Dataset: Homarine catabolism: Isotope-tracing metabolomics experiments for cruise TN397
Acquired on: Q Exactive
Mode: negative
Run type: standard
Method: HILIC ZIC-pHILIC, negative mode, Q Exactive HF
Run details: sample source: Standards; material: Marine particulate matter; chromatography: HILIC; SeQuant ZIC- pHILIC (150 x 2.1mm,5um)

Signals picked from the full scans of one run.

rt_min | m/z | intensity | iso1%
22.88 | 61.002 | 1.5e5 | -
22.88 | 61.027 | 7.7e4 | -
22.90 | 137.071 | 3.8e4 | -
22.92 | 93.033 | 2.3e5 | -
22.92 | 98.035 | 1.7e5 | -
22.92 | 199.062 | 7.3e4 | -
22.92 | 135.038 | 5.8e4 | -
22.92 | 207.088 | 5.5e4 | -
22.92 | 121.059 | 4.7e4 | -
22.96 | 76.969 | 5.3e4 | -
22.98 | 61.026 | 5.6e4 | -
22.98 | 132.039 | 5.4e4 | -
22.98 | 103.029 | 4.9e4 | -
22.98 | 109.051 | 3.9e4 | -
22.99 | 61.004 | 7.0e4 | -
22.99 | 174.940 | 4.7e4 | -
23.01 | 124.059 | 4.0e4 | -
23.02 | 61.005 | 8.0e4 | -
23.02 | 76.997 | 4.4e4 | -
23.06 | 84.021 | 4.2e4 | -
23.06 | 111.988 | 4.1e4 | -
23.07 | 61.027 | 7.4e4 | -
23.07 | 220.084 | 5.5e4 | -
23.07 | 82.016 | 4.7e4 | -
23.07 | 139.062 | 4.2e4 | -
23.09 | 111.055 | 5.0e5 | -
23.09 | 121.040 | 4.7e5 | -
23.09 | 117.020 | 1.4e5 | -
23.09 | 109.023 | 5.9e4 | -
23.10 | 87.008 | 2.6e5 | -
23.10 | 185.046 | 6.8e4 | -
23.10 | 165.066 | 4.0e4 | -
23.12 | 153.041 | 5.5e4 | -
23.12 | 100.998 | 4.5e4 | -
23.12 | 137.071 | 4.0e4 | -
23.13 | 151.070 | 4.2e4 | -
23.15 | 115.039 | 1.3e5 | -
23.15 | 188.046 | 4.5e4 | -
23.15 | 145.040 | 4.1e4 | -
23.15 | 83.000 | 4.0e4 | -
23.15 | 111.038 | 4.0e4 | -
23.16 | 164.057 | 4.4e4 | -
23.16 | 226.073 | 3.8e4 | -
23.18 | 208.950 | 5.7e4 | -
23.20 | 133.040 | 2.5e5 | -
23.20 | 201.078 | 1.3e5 | -
23.20 | 263.912 | 5.4e4 | -
23.20 | 110.037 | 4.6e4 | -
23.20 | 103.029 | 4.4e4 | -
23.20 | 244.084 | 3.9e4 | -
23.21 | 84.027 | 1.3e5 | -
23.21 | 178.073 | 4.2e4 | -
23.21 | 166.025 | 3.8e4 | -
23.23 | 138.030 | 2.4e5 | -
23.23 | 61.017 | 2.4e5 | -
23.23 | 192.972 | 1.1e5 | -
23.23 | 115.003 | 3.9e4 | -
23.24 | 128.034 | 1.3e5 | -
23.26 | 61.010 | 6.0e4 | -
23.27 | 78.918 | 5.1e4 | -
23.27 | 206.068 | 5.0e4 | -
23.29 | 101.023 | 4.9e5 | -
23.29 | 71.013 | 1.1e5 | -
23.29 | 61.004 | 8.7e4 | -
23.29 | 122.071 | 3.9e4 | -
23.30 | 123.030 | 1.0e5 | -
23.30 | 220.084 | 4.8e4 | -
23.30 | 142.061 | 4.0e4 | -
23.35 | 113.023 | 4.2e4 | -
23.37 | 61.017 | 2.2e5 | -
23.38 | 61.027 | 8.4e4 | -
23.40 | 93.033 | 2.2e5 | -
23.40 | 148.062 | 4.3e4 | -
23.40 | 128.009 | 3.8e4 | -
23.41 | 114.055 | 5.4e4 | -
23.43 | 117.928 | 4.4e4 | -
23.44 | 100.998 | 5.7e4 | -
23.44 | 109.015 | 5.6e4 | -
23.44 | 191.093 | 4.4e4 | -
23.46 | 96.008 | 3.9e5 | -
23.46 | 116.928 | 3.0e5 | -
23.46 | 244.084 | 4.5e4 | -
23.46 | 117.029 | 3.8e4 | -
23.47 | 78.918 | 4.0e4 | -
23.49 | 105.045 | 4.7e5 | -
23.49 | 227.058 | 5.0e4 | -
23.51 | 115.039 | 1.1e5 | -
23.51 | 61.008 | 5.4e4 | -
23.55 | 61.008 | 7.0e4 | -
23.55 | 166.952 | 5.1e4 | -
23.55 | 61.988 | 4.6e4 | -
23.55 | 196.072 | 4.3e4 | -
23.57 | 122.071 | 4.0e4 | -
23.58 | 153.041 | 4.4e4 | -
23.61 | 192.041 | 6.0e4 | -
23.61 | 137.071 | 4.3e4 | -
23.63 | 184.072 | 3.8e4 | -
23.65 | 166.025 | 5.0e4 | -
23.65 | 126.066 | 4.8e4 | -
23.65 | 199.062 | 4.5e4 | -
